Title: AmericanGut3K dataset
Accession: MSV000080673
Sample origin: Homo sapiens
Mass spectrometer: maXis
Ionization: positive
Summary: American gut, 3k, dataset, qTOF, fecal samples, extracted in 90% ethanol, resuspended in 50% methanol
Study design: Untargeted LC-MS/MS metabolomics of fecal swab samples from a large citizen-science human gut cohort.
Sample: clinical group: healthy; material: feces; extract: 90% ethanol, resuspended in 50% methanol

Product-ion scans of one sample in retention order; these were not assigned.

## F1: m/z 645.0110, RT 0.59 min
- 359.9933 (53)
- 415.0092 (65)
- 418.1990 (60)
- 488.8547 (56)
- 497.9820 (100)
- 539.3743 (60)
- 541.0026 (95)
- 549.0041 (58)
- 581.0709 (63)
- 593.0261 (95)

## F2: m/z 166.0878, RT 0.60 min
- 84.9601 (13)
- 87.0483 (5)
- 98.9778 (4)
- 102.9728 (4)
- 120.0829 (100)
- 141.9772 (5)
- 143.9634 (4)
- 162.0125 (6)
- 166.0866 (32)

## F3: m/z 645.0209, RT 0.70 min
- 290.9638 (62)
- 349.4248 (64)
- 383.9039 (57)
- 386.0291 (57)
- 412.8167 (76)
- 447.0982 (100)
- 558.6317 (60)
- 584.8375 (60)
- 597.9442 (67)
- 641.5036 (57)

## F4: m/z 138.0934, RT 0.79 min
- 100.9539 (5)
- 122.0393 (11)
- 125.0416 (9)
- 126.0440 (9)
- 135.0501 (7)
- 138.0921 (100)

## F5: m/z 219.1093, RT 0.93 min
- 87.0452 (27)
- 90.0558 (32)
- 95.0342 (28)
- 145.0990 (27)
- 149.0122 (32)
- 177.0055 (25)
- 177.0539 (22)
- 198.0200 (21)
- 217.1053 (54)
- 219.1073 (100)

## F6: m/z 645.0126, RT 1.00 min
- 276.8964 (20)
- 390.9024 (22)
- 428.4250 (27)
- 436.3865 (21)
- 569.0600 (21)
- 569.2329 (22)
- 583.9696 (22)
- 586.9418 (27)
- 607.2092 (27)
- 645.0157 (100)

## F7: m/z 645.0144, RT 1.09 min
- 209.9923 (46)
- 372.8857 (46)
- 440.7068 (51)
- 483.8565 (51)
- 487.8651 (51)
- 537.7945 (52)
- 555.9595 (51)
- 621.9466 (63)
- 641.2368 (49)
- 645.0140 (100)

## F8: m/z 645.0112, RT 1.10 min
- 83.0168 (80)
- 306.0964 (90)
- 328.8559 (62)
- 354.9388 (78)
- 370.2050 (78)
- 408.7218 (55)
- 562.9244 (82)
- 601.9611 (57)
- 636.0729 (85)
- 645.0186 (100)

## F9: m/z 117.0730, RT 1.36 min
- 113.0385 (100)
- 115.0536 (54)

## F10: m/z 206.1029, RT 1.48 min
- 115.0537 (9)
- 117.0557 (8)
- 118.0675 (11)
- 143.0724 (21)
- 144.0791 (11)
- 146.0611 (63)
- 157.0204 (9)
- 159.0936 (12)
- 188.0699 (100)
- 189.0732 (17)

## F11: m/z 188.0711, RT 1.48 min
- 105.9350 (10)
- 117.0717 (11)
- 121.9732 (12)
- 132.9302 (12)
- 145.9271 (11)
- 163.9410 (27)
- 170.9675 (18)
- 176.9712 (12)
- 181.9487 (17)
- 188.0726 (100)

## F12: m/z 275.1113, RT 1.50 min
- 137.0938 (7)
- 154.9438 (8)
- 177.1295 (7)
- 187.0541 (10)
- 211.9910 (8)
- 222.0426 (9)
- 231.0814 (9)
- 236.9018 (8)
- 237.0519 (10)
- 275.1099 (100)

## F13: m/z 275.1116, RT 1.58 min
- 135.9956 (9)
- 157.1032 (10)
- 158.9223 (8)
- 170.0993 (7)
- 210.9502 (11)
- 212.1803 (7)
- 217.9503 (8)
- 252.9563 (8)
- 259.1151 (7)
- 275.1082 (100)

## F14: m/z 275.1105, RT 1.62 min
- 84.0471 (8)
- 84.9604 (12)
- 143.0077 (7)
- 192.8972 (5)
- 194.9504 (8)
- 194.9941 (7)
- 230.0999 (9)
- 257.0213 (7)
- 273.1683 (7)
- 275.1118 (100)

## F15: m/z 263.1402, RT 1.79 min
- 86.0955 (5)
- 204.0279 (5)
- 240.8900 (5)
- 261.1309 (100)

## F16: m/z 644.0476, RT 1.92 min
- 220.0654 (90)
- 280.9078 (76)
- 378.8951 (86)
- 383.0027 (76)
- 413.8662 (95)
- 440.4025 (100)
- 510.9285 (90)
- 544.4984 (83)
- 580.4761 (79)
- 587.8364 (79)

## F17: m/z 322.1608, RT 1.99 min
- 89.0607 (5)
- 124.0406 (5)
- 218.9945 (5)
- 269.1123 (5)
- 291.9171 (5)
- 298.0841 (5)
- 300.8881 (5)
- 303.1425 (100)
- 304.1427 (15)
- 322.1593 (36)

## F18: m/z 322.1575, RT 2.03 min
- 115.0376 (4)
- 139.0816 (6)
- 225.0720 (5)
- 231.0055 (4)
- 265.9720 (4)
- 303.1425 (100)
- 304.1417 (7)
- 305.1600 (6)
- 320.1277 (4)
- 322.1606 (38)

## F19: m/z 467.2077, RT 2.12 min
- 116.0768 (8)
- 184.0659 (10)
- 195.0741 (8)
- 204.7740 (9)
- 305.1544 (14)
- 330.8463 (9)
- 419.0015 (12)
- 421.9530 (9)
- 465.1306 (9)
- 467.2075 (100)

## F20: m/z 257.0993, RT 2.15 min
- 102.9734 (11)
- 109.0615 (7)
- 133.0917 (7)
- 191.1146 (9)
- 193.0394 (7)
- 208.0713 (6)
- 223.0499 (9)
- 239.0731 (9)
- 240.1553 (7)
- 257.1031 (100)

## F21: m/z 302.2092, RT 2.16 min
- 89.0608 (30)
- 133.0869 (32)
- 177.1124 (11)
- 239.1491 (4)
- 283.1758 (100)
- 284.1770 (22)
- 285.1806 (4)

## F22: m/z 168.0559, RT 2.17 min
- 84.9618 (4)
- 102.9720 (4)
- 119.0094 (6)
- 126.0462 (20)
- 139.0558 (13)
- 139.9787 (4)
- 144.9587 (7)
- 151.0350 (10)
- 160.0598 (5)
- 168.0571 (100)

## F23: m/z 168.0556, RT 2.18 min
- 84.9611 (8)
- 123.0947 (6)
- 125.9879 (5)
- 126.0450 (16)
- 139.0530 (21)
- 139.9844 (4)
- 148.0578 (6)
- 155.0518 (6)
- 163.0309 (5)
- 168.0557 (100)

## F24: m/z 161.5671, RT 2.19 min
- 104.9825 (12)
- 113.0409 (13)
- 116.9733 (8)
- 117.9796 (13)
- 124.9863 (9)
- 126.0466 (43)
- 135.0543 (24)
- 139.0520 (63)
- 139.9849 (19)
- 148.0590 (100)

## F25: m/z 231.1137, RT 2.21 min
- 130.0669 (18)
- 143.0747 (15)
- 146.0596 (7)
- 156.0824 (7)
- 158.0977 (100)
- 159.1025 (11)
- 168.0832 (11)
- 188.0710 (18)
- 214.0896 (23)
- 231.1161 (57)

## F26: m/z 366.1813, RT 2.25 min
- 175.0674 (10)
- 187.1201 (11)
- 224.1654 (9)
- 240.0812 (9)
- 267.8670 (11)
- 282.0124 (19)
- 289.1105 (9)
- 309.9749 (11)
- 347.1664 (100)
- 366.1819 (29)

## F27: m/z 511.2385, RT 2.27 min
- 151.0355 (7)
- 239.9946 (5)
- 251.0953 (8)
- 334.1671 (6)
- 349.1829 (14)
- 368.3363 (6)
- 468.7382 (7)
- 508.2257 (8)
- 509.1686 (16)
- 511.2363 (100)

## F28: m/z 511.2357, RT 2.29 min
- 262.0615 (7)
- 262.0912 (6)
- 277.0490 (7)
- 284.0623 (7)
- 284.1731 (7)
- 328.9328 (7)
- 349.1747 (8)
- 457.0347 (7)
- 509.1636 (83)
- 511.2377 (100)

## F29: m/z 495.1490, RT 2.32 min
- 138.0848 (10)
- 163.0703 (12)
- 215.1299 (10)
- 216.1246 (12)
- 337.0468 (10)
- 375.1973 (18)
- 442.4665 (10)
- 448.9939 (10)
- 493.1662 (12)
- 495.1428 (100)

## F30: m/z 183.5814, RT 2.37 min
- 113.9655 (12)
- 126.0433 (12)
- 135.0545 (8)
- 139.0529 (32)
- 148.0575 (15)
- 161.0282 (10)
- 161.0661 (100)
- 163.0263 (35)
- 174.0732 (8)
- 181.0428 (8)
